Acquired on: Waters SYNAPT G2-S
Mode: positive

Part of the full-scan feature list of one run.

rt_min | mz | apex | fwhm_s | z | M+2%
8.32 | 286.311 | 2.7e3 | 23 | - | -
8.32 | 436.344 | 9.7e2 | 24 | - | -
8.32 | 100.511 | 6.9e2 | 71 | - | -
8.32 | 321.203 | 5.5e2 | 31 | - | -
8.32 | 250.183 | 3.1e2 | 23 | - | -
8.32 | 200.201 | 2.3e2 | 31 | - | -
8.37 | 385.179 | 1.1e3 | 36 | 1 | -
8.37 | 329.207 | 9.3e2 | 36 | - | -
8.37 | 166.087 | 4.1e2 | 28 | - | -
8.37 | 315.196 | 3.4e2 | 25 | - | -
8.37 | 327.195 | 3.1e2 | 49 | - | -
8.37 | 153.067 | 2.8e2 | 41 | - | -
8.37 | 105.954 | 2.4e2 | 68 | - | -
8.45 | 100.957 | 2.9e3 | 145 | - | -
8.45 | 289.154 | 2.0e3 | 20 | - | -
8.45 | 243.136 | 1.4e3 | 33 | - | -
8.45 | 102.955 | 4.8e2 | 112 | - | -
8.45 | 230.145 | 3.7e2 | 31 | - | -
8.45 | 309.180 | 2.8e2 | 64 | - | -
8.51 | 287.199 | 6.7e2 | 36 | - | -
8.51 | 179.064 | 6.6e2 | 76 | - | -
8.51 | 305.208 | 2.9e2 | 56 | - | -
8.51 | 365.232 | 2.7e2 | 33 | - | -
8.51 | 142.985 | 2.6e2 | 40 | - | -
8.51 | 284.814 | 2.0e2 | 36 | - | -
8.59 | 282.280 | 1.6e3 | 15 | - | -
8.59 | 263.199 | 1.3e3 | 20 | - | -
8.59 | 353.174 | 4.3e2 | 15 | - | -
8.65 | 133.064 | 1.6e3 | 141 | - | -
8.65 | 351.193 | 9.6e2 | 16 | - | -
8.65 | 379.244 | 9.3e2 | 16 | - | -
8.65 | 163.075 | 8.0e2 | 16 | - | -
8.65 | 165.992 | 7.3e2 | 53 | - | -
8.65 | 517.336 | 5.7e2 | 23 | - | -
8.65 | 101.958 | 2.5e2 | 88 | - | -
8.70 | 595.346 | 1.6e3 | 28 | - | -
8.70 | 395.240 | 1.2e3 | 15 | - | -
8.70 | 473.307 | 1.1e3 | 20 | - | -
8.70 | 353.229 | 2.7e2 | 28 | - | -
8.78 | 277.214 | 2.6e3 | 16 | - | -
